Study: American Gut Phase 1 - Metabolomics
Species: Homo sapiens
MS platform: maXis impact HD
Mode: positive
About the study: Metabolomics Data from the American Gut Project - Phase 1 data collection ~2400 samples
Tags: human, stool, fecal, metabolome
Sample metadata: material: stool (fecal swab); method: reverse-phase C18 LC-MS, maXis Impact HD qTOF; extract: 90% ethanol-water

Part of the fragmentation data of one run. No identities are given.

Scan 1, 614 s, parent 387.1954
387.2004 999
385.2883 128
385.2574 239
379.2990 32
341.1945 147
313.0806 23
284.1508 27
253.0103 42
250.1198 45
249.0633 28
218.9197 27
216.9152 41
180.1794 31
134.9886 41
90.9766 56
80.9470 37

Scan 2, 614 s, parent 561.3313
561.3271 999
559.5189 304
559.3878 715
558.4061 78
516.3362 51
515.3992 34
515.3160 98
505.3054 32
493.3481 30
493.2170 49
457.2758 86
436.3606 34
418.9822 34
402.2152 52
396.9994 63
361.2328 44
327.2113 35
303.2220 34
293.1974 54
283.9769 57
124.0835 56
103.0733 47

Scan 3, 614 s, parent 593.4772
593.4704 999
591.3899 73
591.3514 55
582.8314 89
511.9760 89
474.3223 67
463.2562 73
427.9741 76
425.2248 76
422.9644 73
355.1728 82
327.3309 55
322.2870 92
310.3040 101
308.2321 79
292.2913 70
289.1019 79
283.0261 86
255.1568 107
247.1681 98
177.1219 159
165.1504 107

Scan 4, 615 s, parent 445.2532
443.3341 999
443.2868 194
442.3590 100
400.2326 235
399.2390 388
341.2068 247
311.2924 159
311.1474 129
299.1381 129
283.1487 141
223.0601 135
183.0205 170

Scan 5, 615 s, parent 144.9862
132.9670 17
131.9600 196
123.9632 37
121.9646 999
98.0592 26

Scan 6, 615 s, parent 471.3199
471.3269 999
468.9840 41
468.4349 43
464.8637 80
432.9814 46
427.3048 87
409.2321 50
378.0515 55
355.1906 64
300.9764 91
286.2460 53
208.9570 50
177.1126 46
113.0947 75
109.1034 62
109.0643 57

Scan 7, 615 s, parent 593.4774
593.4711 999
591.8486 84
591.3702 191
590.3691 107
590.3322 55
533.2969 97
524.3360 68
520.9575 50
495.3351 76
475.2307 66
422.2475 60
422.0083 50
387.0934 63
355.1904 58
345.7627 60
335.2857 71
310.3160 60
240.9572 71
169.0429 52
143.0874 84
117.0931 126
82.9467 79

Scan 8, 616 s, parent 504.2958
502.3640 574
502.2984 225
501.3553 325
500.7108 312
458.2859 887
458.2308 312
457.2821 999
443.0378 437
437.2381 362
399.2356 899
385.1736 225
371.2439 250
332.9680 399
330.9769 437
311.1702 275
293.1335 312
236.1495 350
173.0881 300
80.9467 237

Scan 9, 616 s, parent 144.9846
133.9634 16
131.9614 160
123.9636 16
122.9689 20
121.9647 999

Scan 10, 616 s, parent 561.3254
561.3246 789
559.6266 28
559.5201 431
559.3851 999
559.2742 34
558.9767 28
554.4144 49
541.5513 28
536.9760 31
536.0507 30
516.3258 105
515.3239 171
512.0047 28
457.2737 109
395.1988 27
351.0793 28
310.3037 40
293.2065 28
290.9746 31
285.6966 47
261.1240 28
218.9265 31

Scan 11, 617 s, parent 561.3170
561.3248 999
559.5129 244
559.3841 871
559.2390 40
559.1513 38
541.0097 48
536.8624 53
528.5140 43
527.6915 33
525.2133 40
515.3167 101
429.2971 36
408.7088 40
396.0874 38
396.0560 65
387.1896 35
313.1605 40
282.2834 48
189.8324 46
175.1394 43
140.0447 38
115.0760 49

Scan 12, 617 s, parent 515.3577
515.3519 999
513.5125 54
513.3193 83
512.4985 49
512.3702 30
511.3020 37
472.9946 29
472.2534 32
469.3239 76
457.0250 38
448.9676 38
437.9695 48
432.9673 35
427.2693 56
411.2508 37
336.9779 29
283.2661 29
242.2891 32
232.0247 54
166.1267 51
133.0803 56
90.9773 80

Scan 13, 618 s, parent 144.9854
144.9823 268
134.0356 18
133.9596 13
131.9609 241
122.9785 22
121.9647 999
104.0457 13
100.0441 15

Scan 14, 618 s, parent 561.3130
559.5144 545
559.3798 999
558.3712 52
557.9667 30
524.2930 27
516.3256 40
515.3248 138
499.0882 26
492.9673 37
470.3225 31
442.0069 33
437.5066 35
411.8939 40
399.2356 24
372.9936 33
309.3337 31
282.2761 24
226.1175 34

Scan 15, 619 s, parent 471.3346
471.3284 999
469.3167 117
469.2560 87
469.2005 40
468.9860 34
468.3515 44
455.3074 40
425.2562 42
423.3338 36
412.2110 44
401.0007 38
269.0403 42
236.0601 32
200.1140 85
197.0807 70
184.9874 72
176.0605 79

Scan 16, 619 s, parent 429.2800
429.2775 313
427.3030 999
404.1786 43
368.6838 45
364.9640 63
330.2573 40
263.9397 100
233.1153 45
225.0710 70
167.0689 78
165.0975 103
103.0366 58
90.9736 65
81.0704 100

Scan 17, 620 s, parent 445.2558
443.3236 797
443.2346 192
443.2004 182
432.2833 232
401.2229 182
400.2226 202
399.2338 999
384.9233 272
354.1791 232
353.9962 182
337.1346 182
319.2197 333
304.0297 182
300.7632 232
263.9349 272
245.0753 363
243.1012 363
205.1756 474
191.1445 262
151.1424 242
149.0873 182
90.9759 232

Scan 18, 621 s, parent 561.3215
561.3291 930
559.7912 30
559.5189 445
559.4678 43
559.3842 999
558.4475 27
523.9501 52
515.3208 92
512.7891 34
499.8068 31
470.3322 30
458.2713 27
457.2775 65
373.3443 41
359.1628 29
342.1415 37
339.1576 38
282.2767 67
255.7505 37
229.1642 48
226.9502 29
124.0796 55

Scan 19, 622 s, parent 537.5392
537.5323 601
535.3258 124
534.3618 58
491.3332 72
475.2933 72
471.3350 77
471.1423 63
368.9898 77
359.2110 72
329.1565 72
327.1924 119
300.3085 66
299.3065 248
284.2929 102
283.2825 323
283.1130 63
282.2786 999
281.3003 199
254.2902 69
252.2653 58
243.1811 75
149.9221 77

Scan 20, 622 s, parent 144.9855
136.9751 23
131.9603 130
121.9653 999

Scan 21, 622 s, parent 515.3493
515.3562 999
513.4127 33
513.3417 80
509.3440 30
488.7448 40
471.7996 40
471.2870 25
470.2153 32
462.5118 42
452.0083 28
450.9771 28
430.9932 29
382.0585 29
369.1877 35
283.2628 24
252.0843 30
251.1306 32
221.1363 29
178.1235 54
156.0151 28
134.0446 40
116.9868 33

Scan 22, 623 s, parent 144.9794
144.9810 277
131.9599 135
123.9614 34
122.9462 18
121.9649 999

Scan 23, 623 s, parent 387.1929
385.2998 365
385.2620 999
385.1928 495
368.2936 148
343.1313 174
341.1931 573
283.1537 174

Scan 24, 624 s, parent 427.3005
427.3027 999
425.2727 28
424.4458 29
406.9664 32
371.3264 23
262.9854 37
197.0202 30
190.9692 51
181.0789 55
167.0709 32
145.0197 39
125.0216 44
90.9787 29

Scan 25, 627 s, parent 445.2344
445.2395 999
443.3494 91
443.3143 78
427.3516 40
426.0359 35
401.2324 49
400.2417 178
399.2433 73
378.9869 36
341.1890 82
310.1432 35
183.2077 38
107.9552 40

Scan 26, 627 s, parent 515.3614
515.3572 999
512.9957 34
512.5024 49
512.3461 37
479.3212 35
470.3063 39
469.3144 93
451.2928 32
447.3552 30
399.0447 37
391.1808 35
371.2287 35
371.1370 50
307.0263 71
299.0519 67
283.1156 47
256.2649 67
201.0560 34
133.0827 35
85.1007 50

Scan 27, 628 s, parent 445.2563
443.6632 285
443.3288 500
443.2938 999
443.1079 146
427.2959 146
400.2386 180
399.2469 396
383.9351 132
377.3131 201
365.1912 146
295.1903 153
277.0646 174
182.1200 139
142.9471 146
90.9740 194

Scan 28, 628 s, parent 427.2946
425.5048 948
425.1790 461
381.2628 538
358.1549 436
313.2149 718
305.1675 820
266.0261 589
262.9879 743
259.1227 513
258.8870 538
226.9477 743
191.9029 999
190.8991 538
166.0520 692
165.1284 589
162.9966 743

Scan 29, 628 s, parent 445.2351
445.2398 999
443.3332 148
443.2982 73
443.2237 35
427.0046 51
424.9896 29
414.7844 43
402.9970 46
399.2319 59
375.9469 43
341.1685 29
323.2437 40
311.2953 40
284.1510 41
271.1530 35
221.0282 45
139.0768 48
135.1183 45
117.0850 53
116.0685 53

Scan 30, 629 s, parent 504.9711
503.2806 999
503.2208 32
503.0876 28
502.9555 32
502.3586 45
501.3364 27
486.4662 24
466.0321 23
458.2872 39
457.2658 72
449.2536 23
437.2583 37
437.1828 48
417.2713 26
399.2348 65
375.2422 22
311.3008 26
284.0162 33
247.0922 39
151.1045 36
133.0866 45
82.9453 43

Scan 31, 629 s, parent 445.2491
445.2427 999
443.3275 118
443.2413 70
400.2325 56
399.2336 47
390.2148 33
360.9779 39
351.2377 67
341.2149 54
311.2915 32
300.2235 44
288.9492 42
283.1742 35
258.9749 32
206.8787 32
125.0218 47
101.0689 30
89.0600 51
88.0413 68
82.9435 46

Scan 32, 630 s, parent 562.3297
562.3316 71
560.5231 648
560.4432 26
560.3826 125
560.2983 14
559.8696 30
559.5177 999
559.3797 272
559.2899 17
519.0076 19
516.3165 35
515.3120 31
476.7714 15
470.3087 17
327.3345 13
310.3116 14
281.2892 18
257.9593 18
256.1280 14
248.8389 20
220.9528 14
169.0529 14

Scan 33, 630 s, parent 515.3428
513.4116 325
513.3389 999
513.2799 232
512.5002 569
508.1543 267
494.9989 256
492.1929 221
481.5302 267
470.3055 256
449.2297 360
437.9561 232
432.9919 221
329.1203 244
308.8282 232
267.1682 314
263.1097 290
253.1305 256
205.1126 279
165.0929 360
156.9844 256
133.0856 244
101.0673 348

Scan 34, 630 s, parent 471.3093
469.3148 999
468.9683 561
468.5358 414
468.3217 756
451.3563 390
436.4563 585
427.2602 439
425.3307 561
402.1761 536
386.9765 877
385.1931 487
342.1110 536
333.0007 439
304.9661 512
242.2818 828
211.1005 999
201.0445 439
185.1857 756
85.1017 585
